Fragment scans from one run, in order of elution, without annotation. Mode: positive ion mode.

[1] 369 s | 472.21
<mzs>87.0444 95.0491 95.0857 99.0443 107.0856 123.0805 133.1011 139.0753 151.0759 177.0912 189.0909 191.0704 214.1449 359.1496 377.1600 437.1824 447.3456 472.2032</mzs>
<intensities>571 999 637 571 750 639 566 575 556 626 653 568 989 608 752 806 738 740</intensities>

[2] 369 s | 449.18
<mzs>81.0702 83.0494 93.0701 95.0493 105.0700 107.0857 109.0649 111.0440 119.0858 135.0802 157.1012 159.1174 171.1172 199.1119 387.1799 415.1760 447.3497 449.1775</mzs>
<intensities>119 124 169 134 117 157 146 118 124 107 109 108 109 110 186 129 163 999</intensities>

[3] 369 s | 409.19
<mzs>107.0857 123.0806 173.0959 213.1283 243.1389 267.1380 285.1479 299.1633 329.1433 329.1743 345.1697 347.1485 357.1705 373.1630 375.1414 375.1834 391.1786 393.1508</mzs>
<intensities>458 441 445 451 560 446 629 452 664 608 521 653 596 457 999 668 589 726</intensities>

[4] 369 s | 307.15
<mzs>101.0599 105.0698 107.0856 119.0858 145.1014 159.1165 173.0961 173.1322 187.1120 201.0908 201.1273 215.1073 229.1225 243.1378 247.1317 289.1433 290.1405 307.1521</mzs>
<intensities>184 138 143 157 147 143 132 153 162 130 196 134 163 155 144 216 177 999</intensities>

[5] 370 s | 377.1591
<mzs>95.0491 107.0857 145.1016 157.1013 171.1173 173.0966 211.1117 225.1275 285.1485 313.1429 315.1572 341.1382 343.1544 345.1334 359.1490 360.1462 361.1658 377.1577</mzs>
<intensities>108 99 92 87 87 94 97 87 95 116 102 95 117 87 174 97 177 999</intensities>

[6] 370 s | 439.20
<mzs>95.0492 107.0854 109.0650 119.0857 135.0803 145.1011 173.0966 255.1372 343.1546 359.1508 359.1856 377.1555 387.1422 387.1839 405.1454 405.2012 423.1589 439.1969</mzs>
<intensities>455 330 390 378 320 313 336 324 347 483 546 397 307 386 622 583 492 999</intensities>

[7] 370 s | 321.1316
<mzs>119.0855 157.1016 159.1176 173.0964 173.1329 215.1078 229.1234 243.1389 257.1172 257.1533 261.1488 275.1273 275.1628 290.1028 303.1237 303.1596 304.1576 321.1309</mzs>
<intensities>132 143 138 155 136 185 170 138 145 185 129 166 141 122 123 255 131 999</intensities>

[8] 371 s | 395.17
<mzs>135.0806 187.1114 243.1380 271.1327 285.1484 297.1481 315.1584 317.1382 331.1543 333.1694 343.1547 349.1659 361.1269 361.1650 377.1600 379.1340 379.1786 395.1685</mzs>
<intensities>205 201 203 260 201 209 347 211 247 263 264 200 222 519 293 199 439 999</intensities>

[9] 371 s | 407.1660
<mzs>109.0652 119.0859 133.1011 157.1010 171.1170 173.0963 213.1278 283.1319 297.1480 311.1274 327.1597 343.1547 345.1696 373.1646 375.1465 389.1555 391.1795 407.1682</mzs>
<intensities>141 116 131 128 124 116 118 121 133 115 145 115 157 200 137 196 174 999</intensities>

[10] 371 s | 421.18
<mzs>93.0700 95.0492 95.0857 119.0858 123.0804 157.1014 173.0962 297.1478 341.1414 341.1760 357.1704 385.1645 387.1394 387.1865 403.1755 404.1729 405.1545 421.1843</mzs>
<intensities>126 159 130 129 134 150 146 133 148 139 165 129 161 167 130 155 137 999</intensities>

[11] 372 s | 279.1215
<mzs>119.0855 123.0803 145.1012 159.0805 159.1172 173.0966 173.1321 175.1117 187.1117 191.1071 201.0910 205.1231 219.1020 233.1177 261.1115 261.1485 262.1454 279.1208</mzs>
<intensities>244 198 235 202 258 300 189 229 260 260 188 215 253 248 247 317 218 999</intensities>

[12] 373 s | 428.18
<mzs>93.0703 95.0492 95.0856 107.0854 109.0649 119.0859 149.0966 227.1069 273.1120 287.1275 333.1323 347.1487 365.1593 375.1428 375.1837 393.1467 393.1992 411.1643</mzs>
<intensities>709 615 584 730 933 776 612 624 778 779 689 869 926 610 711 993 999 580</intensities>

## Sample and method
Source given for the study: environmental samples
Acquired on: Q Exactive
Preparation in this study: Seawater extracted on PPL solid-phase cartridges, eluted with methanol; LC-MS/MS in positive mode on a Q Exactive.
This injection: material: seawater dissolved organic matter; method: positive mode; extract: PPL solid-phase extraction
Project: Marine DOM Hawaii K-Bay Survey
Keywords: DOM, K-Bay, Hawaii, Environmental Metabolomics
